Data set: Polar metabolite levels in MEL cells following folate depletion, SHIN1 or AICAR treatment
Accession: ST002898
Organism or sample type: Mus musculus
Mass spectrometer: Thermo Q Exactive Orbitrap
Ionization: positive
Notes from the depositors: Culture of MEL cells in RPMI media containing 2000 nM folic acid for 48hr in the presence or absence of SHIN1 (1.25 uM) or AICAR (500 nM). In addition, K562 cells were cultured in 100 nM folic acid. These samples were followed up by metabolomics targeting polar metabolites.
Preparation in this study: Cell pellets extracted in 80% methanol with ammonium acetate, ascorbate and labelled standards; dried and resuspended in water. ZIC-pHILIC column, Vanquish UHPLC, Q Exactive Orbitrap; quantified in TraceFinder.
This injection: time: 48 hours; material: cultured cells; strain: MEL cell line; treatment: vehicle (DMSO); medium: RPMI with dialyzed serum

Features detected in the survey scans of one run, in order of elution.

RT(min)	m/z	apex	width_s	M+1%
11.61	252.993	6.3e5	29	8
11.63	181.009	5.9e5	25	-
11.63	332.061	3.3e5	17	-
11.67	290.098	1.7e6	15	11
11.67	308.109	3.4e5	15	-
11.67	360.140	2.7e5	13	-
11.69	351.067	7.1e5	12	13
11.71	323.069	8.8e5	12	25
11.71	645.132	4.3e5	12	22
11.73	362.063	9.2e5	10	-
11.75	344.109	8.3e5	12	13
11.79	113.071	7.4e5	9	-
11.79	320.589	2.6e5	10	-
11.83	467.997	1.7e6	11	10
11.83	262.051	1.6e6	44	-
11.83	238.038	3.6e5	12	-
11.83	285.072	3.3e5	13	15
11.83	172.024	3.2e5	21	-
11.83	112.051	2.9e5	46	-
11.83	168.990	2.9e5	11	-
11.85	489.966	7.7e5	12	22
11.86	373.104	1.9e6	11	31
11.86	358.099	3.8e5	10	23
11.86	745.202	3.5e5	11	-
11.86	746.099	2.8e5	16	35
11.94	310.588	1.9e6	11	-
11.94	277.103	1.8e6	13	10
11.94	146.165	1.2e6	25	9
11.94	123.040	1.1e6	67	12
11.94	484.117	1.0e6	11	18
11.94	444.032	1.0e6	25	-
11.94	465.101	9.7e5	21	-
11.94	195.025	7.5e5	14	-
11.94	590.090	6.5e5	14	18
11.94	311.085	6.5e5	13	26
11.94	454.097	4.8e5	11	20
11.94	618.164	4.4e5	11	-
11.94	259.092	4.0e5	11	14
11.94	641.151	3.9e5	14	-
11.94	194.118	3.3e5	447	-
11.94	275.567	3.0e5	11	-
11.94	651.114	2.6e5	14	-
11.94	298.570	2.5e5	7	-
11.98	309.585	3.2e5	11	-
12.02	375.224	3.6e5	12	19
12.02	556.138	3.2e5	12	-
12.02	568.138	2.5e5	11	-
12.04	263.087	1.9e6	10	10
12.06	249.072	1.0e6	12	-
12.06	245.077	6.9e5	14	-
12.06	188.116	5.9e5	14	16
12.06	380.076	5.6e5	9	18
12.06	278.573	4.4e5	8	23
12.06	321.093	4.4e5	14	9
12.06	347.109	2.8e5	31	-
12.09	331.077	4.3e5	10	15
12.11	520.972	6.3e5	13	23
12.13	499.003	1.1e6	12	-
12.13	276.196	1.0e6	158	19
12.13	201.040	5.1e5	14	-
12.13	244.191	2.4e5	122	-
12.15	338.342	1.6e6	165	24
12.15	320.054	6.3e5	8	9
12.15	528.926	3.5e5	14	26
12.17	338.065	1.9e6	10	13
12.17	524.956	1.5e6	12	13
12.17	436.102	8.8e5	10	17
12.17	228.196	6.6e5	218	15
12.17	243.026	6.3e5	14	-
12.17	164.067	3.8e5	18	-
12.17	563.950	3.4e5	14	-
12.17	225.016	3.4e5	16	-
12.17	190.035	3.0e5	23	-
12.17	225.072	2.4e5	23	-
12.19	364.099	8.0e5	10	12
12.21	297.057	1.3e6	13	19
12.21	256.030	1.3e6	14	12
12.21	193.035	9.1e5	14	-
12.21	310.009	7.4e5	13	9
12.21	139.003	6.7e5	14	-
12.21	175.024	5.9e5	14	-
12.21	147.029	5.8e5	14	-
12.21	129.018	5.1e5	14	-
12.21	362.072	4.9e5	14	12
12.21	698.972	4.2e5	12	35
12.21	292.982	3.9e5	12	3
12.21	846.942	3.3e5	14	-
12.21	441.099	3.1e5	9	13
12.21	97.991	2.9e5	35	-
12.21	824.973	2.6e5	14	-
12.21	127.039	2.6e5	18	-
12.25	274.041	4.9e5	14	16
12.29	230.990	5.8e5	16	-
12.32	369.250	9.3e5	23	21
12.32	362.985	4.6e5	17	-
12.34	364.203	2.7e5	17	45
12.40	133.097	6.8e5	21	-
12.40	115.087	2.9e5	21	-
12.44	116.071	1.3e6	28	6
12.44	606.086	4.8e5	16	17
12.44	378.058	4.5e5	13	11
12.44	353.004	2.8e5	15	6
12.46	546.989	4.9e5	14	20
12.48	202.647	1.9e6	12	18
12.48	185.129	6.5e5	19	-
12.48	189.135	4.4e5	19	-
12.48	172.133	2.4e5	171	-
12.50	301.067	4.7e5	13	16
12.50	522.989	4.3e5	15	-
12.50	527.942	3.4e5	15	25
12.52	112.051	1.2e6	26	5
12.56	223.083	2.9e5	21	-
12.60	392.083	1.9e6	15	16
12.60	132.066	1.9e6	9	-
12.60	357.250	1.1e6	24	-
12.60	229.119	2.5e5	35	-
12.65	414.065	4.8e5	15	-
12.67	234.077	1.3e6	81	-
12.67	179.129	1.1e6	12	-
12.67	144.102	7.8e5	16	9
12.67	243.158	6.1e5	23	25
12.67	279.159	4.0e5	395	-
12.69	255.098	7.7e5	40	-
12.71	156.077	5.5e5	42	-
12.71	172.108	2.5e5	49	-
12.71	261.121	2.5e5	49	11
12.79	354.060	3.1e5	10	10
12.79	89.107	2.5e5	29	-
12.87	177.033	4.0e5	16	-
12.87	390.959	2.8e5	29	20
12.87	129.139	2.8e5	23	-
12.89	328.058	1.0e6	12	11
13.02	177.087	7.3e5	29	7
13.02	200.103	3.1e5	52	-
13.07	598.069	3.2e5	13	20
13.08	405.010	2.7e5	11	16
13.12	563.979	1.7e6	16	24
13.12	250.038	1.5e6	10	9
13.12	545.966	1.1e6	15	26
13.12	152.057	3.8e5	9	-
13.12	562.995	3.5e5	16	-
13.13	289.140	4.0e5	27	-
13.15	586.995	4.8e5	16	28
13.15	545.982	2.3e5	15	-
13.20	152.057	3.9e5	13	-
13.25	334.077	3.0e5	10	12
13.27	477.064	4.2e5	11	13
13.27	182.079	2.8e5	19	-
13.39	216.632	8.2e5	18	-
13.42	147.113	1.3e6	18	7
13.42	154.124	6.1e5	16	-
13.42	130.086	6.1e5	18	7
13.42	366.215	2.5e5	15	-
13.44	90.095	7.0e5	15	-
13.44	135.088	4.2e5	18	-
13.44	136.100	2.6e5	16	-
13.47	258.110	8.5e5	4	10
13.47	779.610	4.4e5	44	-
13.47	779.338	3.1e5	9	-
13.64	612.695	2.5e5	31	-
13.67	714.560	6.7e5	43	-
13.67	779.702	3.5e5	25	-
13.67	715.145	2.9e5	10	-
13.69	714.643	9.5e5	41	67
13.69	144.982	3.2e5	64	-
13.69	612.838	2.6e5	10	-
13.72	779.519	5.6e5	22	-
13.72	659.670	4.9e5	6	-
13.72	659.749	4.9e5	28	-
13.72	175.110	3.7e5	12	-
13.72	714.392	3.4e5	9	-
13.74	714.727	1.1e6	28	-
13.74	175.127	6.5e5	9	-
13.74	714.476	4.6e5	35	190
13.74	660.057	4.2e5	6	-
13.77	175.111	1.0e6	10	-
13.77	714.894	6.9e5	34	-
13.77	779.428	4.3e5	18	-
13.77	715.059	4.3e5	10	-
13.77	659.980	3.5e5	24	-
13.79	70.065	6.0e5	10	-
13.79	129.113	3.6e5	7	-
13.79	175.058	2.6e5	10	-
13.79	857.470	2.4e5	13	-
13.81	112.087	9.4e5	7	-
13.81	129.139	7.1e5	15	-
13.81	659.826	4.7e5	41	-
13.84	175.106	3.2e5	7	-
13.86	175.181	4.6e5	13	-
13.86	659.902	4.2e5	12	-
13.86	245.113	2.9e5	25	-
13.89	386.207	1.8e6	17	16
13.89	219.083	6.8e5	21	-
13.89	174.088	6.4e5	25	-
13.89	203.223	4.7e5	22	-
13.89	184.130	4.6e5	26	-
13.89	219.109	3.7e5	18	-
13.89	612.623	2.4e5	9	-
13.89	393.194	2.3e5	12	4
13.89	349.231	9.8e5	11	14
13.89	371.213	5.5e5	12	13
13.91	197.101	1.7e6	19	-
13.91	184.124	1.4e6	25	-
13.91	116.071	1.0e6	31	-
13.91	359.239	2.8e5	10	3
13.92	258.110	4.1e5	6	-
13.94	158.093	1.7e6	29	8
13.94	138.106	1.4e6	19	-
13.94	70.065	1.0e6	13	-
13.94	129.114	9.0e5	15	-
13.94	145.109	8.1e5	22	-
13.94	136.103	6.5e5	18	-
13.94	714.977	5.6e5	9	-
13.94	173.104	5.0e5	19	-
13.94	779.700	3.2e5	10	-
13.94	215.223	2.6e5	26	-
13.94	120.095	2.4e5	19	-
13.96	157.109	3.2e5	28	-
13.96	396.215	2.6e5	13	-
13.99	175.128	1.1e6	7	-
13.99	175.182	3.7e5	13	-
14.01	659.901	3.1e5	7	-
14.03	175.113	9.6e5	10	-
14.06	714.894	6.0e5	6	-
14.08	287.244	1.1e6	53	17
14.08	175.131	3.0e5	12	-
14.11	175.128	7.9e5	19	-
14.16	714.475	2.4e5	15	-
14.26	123.041	6.9e5	206	-
14.60	252.163	5.5e5	24	24
14.75	156.077	3.1e5	161	-
14.78	166.071	4.6e5	145	-
14.78	181.061	3.9e5	34	10
15.23	128.954	5.3e5	100	-
15.23	89.071	2.5e5	58	-
15.50	147.077	2.4e5	142	-
15.57	120.066	4.9e5	163	-
15.60	119.082	7.4e5	43	7
15.70	89.107	7.9e5	200	4
15.72	128.107	6.5e5	392	-
15.72	154.045	3.1e5	398	-
15.75	128.954	5.6e5	27	-
16.07	104.071	9.1e5	66	-
16.07	72.081	6.7e5	209	-
16.27	163.072	9.8e5	166	7
16.47	176.103	6.2e5	31	7
17.02	75.055	1.3e6	41	-
17.25	105.066	9.2e5	33	-
17.25	143.040	4.3e5	203	-
17.50	165.087	1.1e6	27	-
17.55	250.051	3.5e5	16	-
17.59	234.077	1.8e6	42	-
17.59	128.948	3.0e5	7	-
17.62	140.972	4.7e5	44	-
17.67	180.964	3.1e5	40	-
17.71	212.033	7.4e5	27	-
17.71	166.975	2.9e5	24	-
17.71	202.922	2.4e5	33	-
17.74	128.948	1.2e6	11	-
17.74	128.945	4.9e5	27	-
17.74	186.944	3.4e5	39	-
17.76	226.937	2.6e5	39	-
17.79	128.992	6.2e5	13	-
17.79	234.929	5.1e5	10	-
17.79	413.266	2.7e5	5	33
17.79	948.767	2.6e5	6	-
17.79	128.941	2.4e5	11	-
17.81	128.958	1.9e6	20	-
17.81	601.848	1.0e6	18	-
17.81	769.812	7.1e5	18	-
17.81	559.856	6.4e5	20	-
17.81	413.874	4.4e5	17	-
17.81	917.767	3.6e5	16	-
17.81	146.926	2.6e5	7	-
17.83	128.949	1.5e6	10	-
17.83	581.838	8.3e5	20	15
17.83	727.821	7.2e5	16	-
17.83	234.930	5.9e5	6	-
17.83	968.777	5.8e5	18	-
17.83	583.811	4.0e5	14	-
17.83	274.926	3.4e5	20	-
17.83	484.896	2.8e5	33	-
17.83	717.832	2.5e5	20	-
17.84	425.868	4.4e5	19	-
17.86	760.793	1.1e6	17	-
17.86	707.811	7.3e5	16	-
17.86	928.759	6.5e5	18	28
17.86	791.794	5.8e5	16	-
17.86	477.847	4.3e5	16	-
17.86	487.868	4.3e5	17	45
17.86	603.821	4.2e5	17	-
17.86	729.793	4.0e5	16	-
17.86	170.950	3.7e5	21	-
17.86	554.815	3.4e5	16	-
17.86	625.788	3.3e5	11	-
17.86	531.833	2.7e5	16	51
17.86	499.828	6.4e5	15	-
17.88	130.958	1.9e6	14	-
17.88	720.776	1.6e6	18	-
17.88	800.813	1.5e6	18	-
17.88	341.885	1.3e6	21	-
17.88	236.922	1.3e6	24	-
17.88	610.865	1.2e6	20	-
17.88	698.766	9.9e5	20	-
17.88	519.839	8.9e5	3	-
17.88	696.821	8.9e5	14	-
17.88	844.776	8.6e5	14	-
17.88	665.821	7.7e5	16	-
17.88	674.838	7.2e5	17	-
17.88	550.839	6.8e5	16	-
17.88	780.803	6.7e5	13	-
17.88	742.758	6.7e5	18	-
17.88	320.904	4.6e5	16	-
17.88	718.803	4.6e5	17	-
17.88	404.887	3.9e5	18	-
17.88	594.803	3.8e5	16	-
17.88	667.794	3.7e5	18	-
17.88	758.821	3.6e5	13	-
17.88	413.860	3.6e5	14	-
17.88	886.767	3.5e5	14	-
17.88	740.784	3.3e5	10	-
17.88	948.766	3.3e5	6	-
17.88	465.887	3.1e5	20	-
17.88	128.943	3.0e5	26	-
17.88	823.296	2.5e5	9	-
17.90	738.812	2.0e6	18	11
17.90	822.795	1.6e6	18	-
17.90	906.777	1.2e6	18	-
17.90	276.914	1.1e6	21	-
17.90	804.759	1.1e6	20	-
17.90	539.848	8.8e5	13	-
17.90	685.829	8.5e5	16	-
17.90	623.829	7.2e5	17	-
17.90	634.820	6.6e5	14	-
17.90	561.829	5.7e5	16	-
17.90	128.962	5.6e5	18	-
17.90	590.857	5.2e5	16	-
17.90	833.785	4.9e5	16	-
17.90	778.830	4.8e5	20	-
17.90	895.785	4.4e5	13	-
17.90	771.784	4.0e5	14	-
17.90	950.739	3.9e5	14	-
17.90	645.811	3.9e5	14	-
17.90	656.802	3.8e5	14	-
17.90	813.775	3.5e5	11	-
17.90	866.758	3.2e5	13	-
17.90	937.777	3.0e5	13	-
17.90	862.812	2.5e5	16	-
17.90	728.322	2.4e5	11	-
17.91	398.885	8.4e5	20	-
17.91	393.864	6.4e5	14	-
17.91	466.856	5.7e5	16	-
17.93	235.921	2.2e6	24	-
17.93	275.914	1.7e6	22	-
17.93	782.776	1.3e6	18	13
17.93	358.918	1.1e6	24	-
17.93	435.856	1.1e6	15	6
17.93	764.739	1.1e6	20	-
17.93	884.795	1.0e6	20	-
17.93	694.848	1.0e6	20	-
17.93	541.820	9.5e5	14	-
17.93	643.838	9.3e5	17	-
17.93	612.838	8.7e5	20	-
17.93	826.740	8.2e5	18	-
17.93	497.856	7.2e5	13	-
17.93	342.886	6.9e5	20	-
17.93	811.804	6.9e5	14	-
17.93	528.857	6.8e5	14	-
17.93	234.929	6.5e5	7	-
17.93	749.803	6.3e5	16	-
17.93	802.785	5.6e5	16	-
17.93	455.865	5.3e5	7	-
17.93	864.785	4.9e5	16	-
17.93	605.792	4.7e5	17	-
17.93	687.801	4.6e5	16	-
17.93	466.842	4.6e5	11	-
17.93	517.866	4.1e5	7	-
17.93	875.776	4.1e5	14	-
17.93	360.878	4.0e5	3	-
17.93	990.759	3.9e5	17	-
17.93	615.814	3.2e5	16	-
17.93	910.722	3.2e5	14	-
17.93	870.703	3.0e5	17	-
17.93	757.789	2.8e5	6	-
17.93	793.766	2.5e5	13	-
17.93	709.784	2.3e5	10	-
17.93	420.867	1.8e6	20	5
17.93	354.895	1.5e6	20	-
17.93	426.869	2.8e5	18	-
17.95	212.936	1.6e6	26	-
17.95	234.906	6.6e5	23	-
17.95	853.794	5.3e5	14	-
17.95	954.686	4.0e5	18	-
17.95	442.901	3.5e5	20	-
17.95	932.703	3.3e5	21	-
17.95	381.904	2.4e5	9	-
17.98	78.956	1.1e6	7	-
17.98	403.886	6.4e5	19	-
17.98	91.717	3.1e5	18	-
17.98	286.928	2.6e5	28	-
